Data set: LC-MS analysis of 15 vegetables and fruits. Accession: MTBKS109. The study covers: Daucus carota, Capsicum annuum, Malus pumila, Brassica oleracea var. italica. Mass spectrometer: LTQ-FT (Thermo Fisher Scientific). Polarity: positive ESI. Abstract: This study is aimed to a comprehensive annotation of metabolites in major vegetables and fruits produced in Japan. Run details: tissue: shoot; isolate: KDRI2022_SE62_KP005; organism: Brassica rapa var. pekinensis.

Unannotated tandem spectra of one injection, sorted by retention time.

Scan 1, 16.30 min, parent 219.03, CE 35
Tall [above 33% of base peak]: 173.02 190.94 200.88 201.92. Medium [8-33%]: 89.91. Short [below 8%]: 85.99 159.03 174.08 177.00 203.19.

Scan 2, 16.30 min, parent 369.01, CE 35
Tall [above 33% of base peak]: 248.87 260.93 278.91 308.93. Medium [8-33%]: 350.98. Short [below 8%]: 324.94.

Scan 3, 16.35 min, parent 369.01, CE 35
Tall [above 33% of base peak]: 248.96 260.96 278.89 308.96. Medium [8-33%]: 350.95. Short [below 8%]: 324.99.

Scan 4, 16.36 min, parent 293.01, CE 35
Tall [above 33% of base peak]: 202.90 246.90. Medium [8-33%]: 176.96 274.94.

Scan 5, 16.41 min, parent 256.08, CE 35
Tall [above 33% of base peak]: 123.86.

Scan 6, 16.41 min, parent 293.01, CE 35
Tall [above 33% of base peak]: 202.93 246.91. Medium [8-33%]: 176.80 274.92.

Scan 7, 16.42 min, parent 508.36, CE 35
Tall [above 33% of base peak]: 167.08 186.13 373.99 374.96 375.92 391.40 394.27 409.92 411.02 490.05.

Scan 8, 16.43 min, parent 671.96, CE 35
Tall [above 33% of base peak]: 307.32 424.09 454.00 481.25 527.02 542.91 555.98 579.76 655.21. Medium [8-33%]: 363.20.

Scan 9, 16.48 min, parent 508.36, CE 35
Tall [above 33% of base peak]: 373.72 391.07 410.91 500.46. Medium [8-33%]: 152.18 267.26 278.91 295.96 396.05 490.65.

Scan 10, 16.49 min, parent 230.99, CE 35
Tall [above 33% of base peak]: 168.96 184.97 212.96. Medium [8-33%]: 158.94 173.04 184.25 201.95 203.03 212.01 214.11.

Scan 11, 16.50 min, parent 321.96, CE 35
Tall [above 33% of base peak]: 277.90. Short [below 8%]: 192.95.

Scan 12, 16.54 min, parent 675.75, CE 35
Tall [above 33% of base peak]: 495.01 540.70 655.67 658.24. Medium [8-33%]: 433.09 450.98 463.03 615.19.

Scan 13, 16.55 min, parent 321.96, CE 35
Tall [above 33% of base peak]: 277.86. Short [below 8%]: 175.95 192.99.

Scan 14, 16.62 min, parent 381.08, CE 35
Tall [above 33% of base peak]: 362.95. Medium [8-33%]: 201.03 219.01 275.07 318.96 337.02 344.95.

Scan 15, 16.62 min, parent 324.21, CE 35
Tall [above 33% of base peak]: 268.12.

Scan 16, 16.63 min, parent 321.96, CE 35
Tall [above 33% of base peak]: 277.92. Medium [8-33%]: 192.90.

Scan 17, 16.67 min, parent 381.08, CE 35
Tall [above 33% of base peak]: 218.98 362.92. Medium [8-33%]: 201.02 337.01 344.91. Short [below 8%]: 130.05 274.84 276.95 319.08 322.90.

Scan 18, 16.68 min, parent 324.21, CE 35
Tall [above 33% of base peak]: 268.10.

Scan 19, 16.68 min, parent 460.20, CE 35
Tall [above 33% of base peak]: 229.49 279.95 297.91 361.52 416.15 424.89 442.83. Medium [8-33%]: 325.44 345.03 399.42.

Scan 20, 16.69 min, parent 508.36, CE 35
Tall [above 33% of base peak]: 374.15 388.03 391.14 411.06 428.15 477.05 489.94 499.14. Medium [8-33%]: 270.38 328.18.

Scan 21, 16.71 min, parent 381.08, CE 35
Tall [above 33% of base peak]: 337.06 362.92. Medium [8-33%]: 200.92 219.09 320.95. Short [below 8%]: 129.96 216.81 318.82 335.08 368.88.

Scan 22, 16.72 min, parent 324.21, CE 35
Tall [above 33% of base peak]: 268.14.

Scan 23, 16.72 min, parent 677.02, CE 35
Tall [above 33% of base peak]: 338.05 432.55 486.84 496.89 501.14 617.09.

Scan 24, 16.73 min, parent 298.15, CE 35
Tall [above 33% of base peak]: 117.93 262.89 280.05 282.12. Medium [8-33%]: 118.91 135.97 181.04 208.07 262.23 289.01.

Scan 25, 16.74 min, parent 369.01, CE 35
Tall [above 33% of base peak]: 248.96 278.91 308.95. Medium [8-33%]: 260.94. Short [below 8%]: 325.07 351.15.

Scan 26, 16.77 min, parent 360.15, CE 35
Tall [above 33% of base peak]: 324.67 342.58. Medium [8-33%]: 306.84. Short [below 8%]: 127.00 180.05 242.97 276.66 288.56 300.03 315.80.

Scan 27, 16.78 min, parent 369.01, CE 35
Tall [above 33% of base peak]: 248.96 278.85 308.86. Medium [8-33%]: 260.89 351.01. Short [below 8%]: 324.79.

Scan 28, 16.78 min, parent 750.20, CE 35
Tall [above 33% of base peak]: 557.76 632.98. Medium [8-33%]: 513.55 529.18 575.14 575.99 706.88.

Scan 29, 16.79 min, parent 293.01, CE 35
Tall [above 33% of base peak]: 202.90 246.86. Medium [8-33%]: 176.92 274.89.

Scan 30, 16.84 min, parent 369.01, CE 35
Tall [above 33% of base peak]: 248.97 260.92 278.84 308.87. Medium [8-33%]: 351.07. Short [below 8%]: 324.99.

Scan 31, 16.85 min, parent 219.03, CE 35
Tall [above 33% of base peak]: 172.99 191.07 200.99. Medium [8-33%]: 89.89 159.02 200.30 202.01. Short [below 8%]: 202.98.

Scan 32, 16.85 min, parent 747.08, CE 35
Tall [above 33% of base peak]: 404.51 522.78 555.22 612.51 640.30 649.02 675.62. Medium [8-33%]: 385.90.

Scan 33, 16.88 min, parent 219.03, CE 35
Tall [above 33% of base peak]: 191.02 200.88. Medium [8-33%]: 89.90 172.95 183.12 202.03. Short [below 8%]: 154.99 203.10.

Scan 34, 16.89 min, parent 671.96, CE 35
Tall [above 33% of base peak]: 481.12 574.12 654.44. Medium [8-33%]: 244.16 387.18 474.39 519.31 538.10 543.21 593.12.

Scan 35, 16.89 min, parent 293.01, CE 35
Tall [above 33% of base peak]: 202.89 246.83. Medium [8-33%]: 176.86 274.93.

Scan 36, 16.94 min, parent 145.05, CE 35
Tall [above 33% of base peak]: 126.80. Medium [8-33%]: 98.88.

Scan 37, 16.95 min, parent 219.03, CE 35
Tall [above 33% of base peak]: 191.03 200.93. Medium [8-33%]: 89.83 172.90 201.99. Short [below 8%]: 129.96 175.08 176.98 182.91 203.08.

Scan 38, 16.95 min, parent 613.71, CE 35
Tall [above 33% of base peak]: 355.23 369.00 478.82 484.11 515.21 596.28. Medium [8-33%]: 269.98 479.74 534.17 538.12.

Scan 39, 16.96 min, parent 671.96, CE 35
Tall [above 33% of base peak]: 349.07 481.10 537.83 653.08. Medium [8-33%]: 415.19 431.90 463.72 479.98 495.41 577.95.

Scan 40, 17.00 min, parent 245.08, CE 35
Tall [above 33% of base peak]: 112.83. Short [below 8%]: 227.04.

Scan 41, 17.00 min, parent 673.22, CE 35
Tall [above 33% of base peak]: 491.57 497.05 498.84 538.80 654.59 655.57. Medium [8-33%]: 370.21 480.87 492.56 509.61.

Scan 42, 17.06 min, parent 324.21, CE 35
Tall [above 33% of base peak]: 268.08.

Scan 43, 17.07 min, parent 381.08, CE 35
Tall [above 33% of base peak]: 219.04 362.97. Medium [8-33%]: 200.81 242.95 264.00 275.00 320.76 334.85 336.89 344.84.

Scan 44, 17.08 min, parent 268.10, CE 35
Tall [above 33% of base peak]: 135.91.

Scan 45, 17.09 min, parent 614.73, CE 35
Tall [above 33% of base peak]: 234.87 357.28 370.26 433.89 435.04 436.09 479.03 479.98 517.39 566.69.

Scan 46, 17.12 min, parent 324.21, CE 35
Tall [above 33% of base peak]: 268.13.

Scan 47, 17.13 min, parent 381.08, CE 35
Tall [above 33% of base peak]: 363.02. Medium [8-33%]: 200.89 218.81 275.10 320.96 336.99 339.46. Short [below 8%]: 278.88 290.90 335.00.

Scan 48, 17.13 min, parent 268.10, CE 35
Tall [above 33% of base peak]: 135.90.

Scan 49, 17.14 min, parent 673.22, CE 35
Tall [above 33% of base peak]: 299.21 438.88 497.31 499.93 511.14 521.01 524.99 557.00 575.17 655.11.

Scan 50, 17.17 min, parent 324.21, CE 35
Tall [above 33% of base peak]: 268.11.

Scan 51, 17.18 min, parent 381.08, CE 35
Tall [above 33% of base peak]: 200.96 362.97. Medium [8-33%]: 129.91 218.99 260.79 266.02 336.99 344.97 369.56 375.09.

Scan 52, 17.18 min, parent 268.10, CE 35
Tall [above 33% of base peak]: 135.90.

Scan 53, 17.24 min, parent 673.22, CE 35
Tall [above 33% of base peak]: 447.99 498.85 538.78 543.56 575.32 655.21 656.33.

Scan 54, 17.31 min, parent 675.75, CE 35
Tall [above 33% of base peak]: 495.31 521.78 529.21 645.26 655.57. Medium [8-33%]: 431.00 462.12.

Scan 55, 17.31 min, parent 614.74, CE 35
Tall [above 33% of base peak]: 356.21 372.31 384.95 417.87 439.03 459.28 568.19 594.91 596.02 597.54.

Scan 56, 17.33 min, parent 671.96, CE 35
Tall [above 33% of base peak]: 480.92 495.49 512.45 519.15. Medium [8-33%]: 369.16 416.17 508.99 524.27 572.01 627.14.

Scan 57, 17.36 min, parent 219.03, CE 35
Tall [above 33% of base peak]: 190.94 201.07. Medium [8-33%]: 89.90 172.97 202.05. Short [below 8%]: 159.03 163.08 177.07 200.03 203.06.

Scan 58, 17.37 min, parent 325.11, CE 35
Tall [above 33% of base peak]: 268.12. Medium [8-33%]: 269.12. Short [below 8%]: 288.87.

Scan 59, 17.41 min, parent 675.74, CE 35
Tall [above 33% of base peak]: 268.81 498.81 541.31 577.29.

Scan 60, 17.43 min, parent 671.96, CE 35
Tall [above 33% of base peak]: 387.08 427.16 475.47 481.41 509.23 609.63. Medium [8-33%]: 428.17 479.33 523.14 572.08.

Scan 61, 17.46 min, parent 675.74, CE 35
Tall [above 33% of base peak]: 413.23 517.45 561.98 577.22 654.55 658.33.

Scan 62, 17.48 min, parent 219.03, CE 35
Tall [above 33% of base peak]: 191.03 201.01. Medium [8-33%]: 89.93 172.99 202.04. Short [below 8%]: 203.15.

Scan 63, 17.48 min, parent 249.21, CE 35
Tall [above 33% of base peak]: 172.94. Medium [8-33%]: 114.84 116.73 174.88 202.92 230.88. Short [below 8%]: 100.88 193.05 220.59.

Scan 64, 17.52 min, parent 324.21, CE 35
Tall [above 33% of base peak]: 268.10.

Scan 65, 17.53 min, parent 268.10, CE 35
Tall [above 33% of base peak]: 135.90.

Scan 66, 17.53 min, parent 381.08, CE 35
Tall [above 33% of base peak]: 219.06 344.88 362.97. Medium [8-33%]: 200.94 251.12 278.60 319.05 320.81 335.07 369.15.

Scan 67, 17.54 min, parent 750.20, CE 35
Tall [above 33% of base peak]: 573.97 615.83 617.73 621.11 652.01 704.08. Medium [8-33%]: 459.04 579.39.

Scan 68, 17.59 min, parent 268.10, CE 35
Tall [above 33% of base peak]: 135.93.

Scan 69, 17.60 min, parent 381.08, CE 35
Tall [above 33% of base peak]: 363.03. Medium [8-33%]: 201.07 218.93 260.91 272.02 320.70 321.31 336.68 368.89 375.46.

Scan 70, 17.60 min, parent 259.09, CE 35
Tall [above 33% of base peak]: 129.94.

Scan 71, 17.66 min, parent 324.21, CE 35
Tall [above 33% of base peak]: 268.11.

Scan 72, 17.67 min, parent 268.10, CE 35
Tall [above 33% of base peak]: 135.90.

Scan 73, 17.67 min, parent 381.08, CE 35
Tall [above 33% of base peak]: 363.13. Medium [8-33%]: 195.04 200.82 218.90 320.94 335.29 336.12 345.12 362.35 375.27.

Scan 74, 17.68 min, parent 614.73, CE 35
Tall [above 33% of base peak]: 438.20 485.12 486.03. Medium [8-33%]: 352.03 356.02 438.98 551.35 560.01 578.28 596.17.

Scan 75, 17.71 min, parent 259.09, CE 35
Tall [above 33% of base peak]: 129.88.

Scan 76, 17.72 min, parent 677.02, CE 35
Tall [above 33% of base peak]: 455.30 484.35 548.09 578.94 658.25. Medium [8-33%]: 284.32 361.19 367.76 530.09.

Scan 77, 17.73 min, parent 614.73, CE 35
Tall [above 33% of base peak]: 299.21 347.17 357.00 383.26 438.90 485.15 486.23 517.13 552.37. Medium [8-33%]: 410.25.

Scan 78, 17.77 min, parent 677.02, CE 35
Tall [above 33% of base peak]: 414.70 468.31 500.56 543.04 547.15 562.15 633.66. Medium [8-33%]: 514.94 642.28 658.32.

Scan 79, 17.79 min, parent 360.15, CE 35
Tall [above 33% of base peak]: 299.96 324.80 342.03 342.99. Medium [8-33%]: 268.10 288.95 306.71 311.97 314.01 353.49.

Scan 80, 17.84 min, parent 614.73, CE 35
Tall [above 33% of base peak]: 485.06. Medium [8-33%]: 308.35 356.04 516.69 552.82 568.28 578.09 583.27 596.19 598.34.

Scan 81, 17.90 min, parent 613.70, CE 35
Tall [above 33% of base peak]: 355.12 484.08 484.73 595.87. Medium [8-33%]: 424.97 437.26 464.14 465.17 480.17 514.76.

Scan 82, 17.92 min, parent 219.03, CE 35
Tall [above 33% of base peak]: 191.00 200.98. Medium [8-33%]: 89.90 172.98 202.04. Short [below 8%]: 129.97 162.94 173.95 200.22 203.20.

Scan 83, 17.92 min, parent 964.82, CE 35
Tall [above 33% of base peak]: 788.63 835.45.

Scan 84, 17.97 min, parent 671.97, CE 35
Tall [above 33% of base peak]: 481.40 548.99 591.35. Medium [8-33%]: 491.82 574.25 595.16 653.99.

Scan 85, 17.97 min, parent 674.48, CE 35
Tall [above 33% of base peak]: 497.86 575.90. Medium [8-33%]: 424.72 537.10 544.93 566.80 597.70 614.85. Short [below 8%]: 334.12 495.72.

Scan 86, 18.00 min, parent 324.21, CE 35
Tall [above 33% of base peak]: 268.13.

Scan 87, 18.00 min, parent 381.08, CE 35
Tall [above 33% of base peak]: 362.93. Medium [8-33%]: 200.98 218.97 252.14 273.12 320.90 334.73 364.02 374.64. Short [below 8%]: 371.63.

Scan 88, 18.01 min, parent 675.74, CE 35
Tall [above 33% of base peak]: 495.22 546.09 578.12 628.71 631.89 657.38 658.39. Medium [8-33%]: 367.10 448.89 544.87.

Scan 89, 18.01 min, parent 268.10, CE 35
Tall [above 33% of base peak]: 135.91.

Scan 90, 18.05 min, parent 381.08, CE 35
Tall [above 33% of base peak]: 200.95 219.04 363.01. Medium [8-33%]: 252.15 260.89 290.71 299.22 321.02 335.02 360.74.

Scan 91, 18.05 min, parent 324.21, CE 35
Tall [above 33% of base peak]: 268.14.

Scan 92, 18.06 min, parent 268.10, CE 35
Tall [above 33% of base peak]: 135.91.

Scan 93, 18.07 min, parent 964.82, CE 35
Tall [above 33% of base peak]: 365.35.

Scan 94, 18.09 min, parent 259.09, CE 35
Tall [above 33% of base peak]: 129.84.

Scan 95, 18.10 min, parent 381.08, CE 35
Tall [above 33% of base peak]: 200.88 218.95 362.98. Medium [8-33%]: 251.05 252.09 307.15 334.98 345.19 351.16 364.93.

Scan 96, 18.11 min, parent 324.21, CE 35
Tall [above 33% of base peak]: 268.11.

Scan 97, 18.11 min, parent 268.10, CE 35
Tall [above 33% of base peak]: 135.87.

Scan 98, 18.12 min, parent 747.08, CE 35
Tall [above 33% of base peak]: 212.57 405.12 444.96 573.65. Medium [8-33%]: 461.11 572.82 584.43 588.98 649.19.

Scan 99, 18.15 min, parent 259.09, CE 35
Tall [above 33% of base peak]: 129.87.

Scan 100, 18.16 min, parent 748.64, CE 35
Tall [above 33% of base peak]: 619.02 688.93. Medium [8-33%]: 529.11 542.83 612.07.
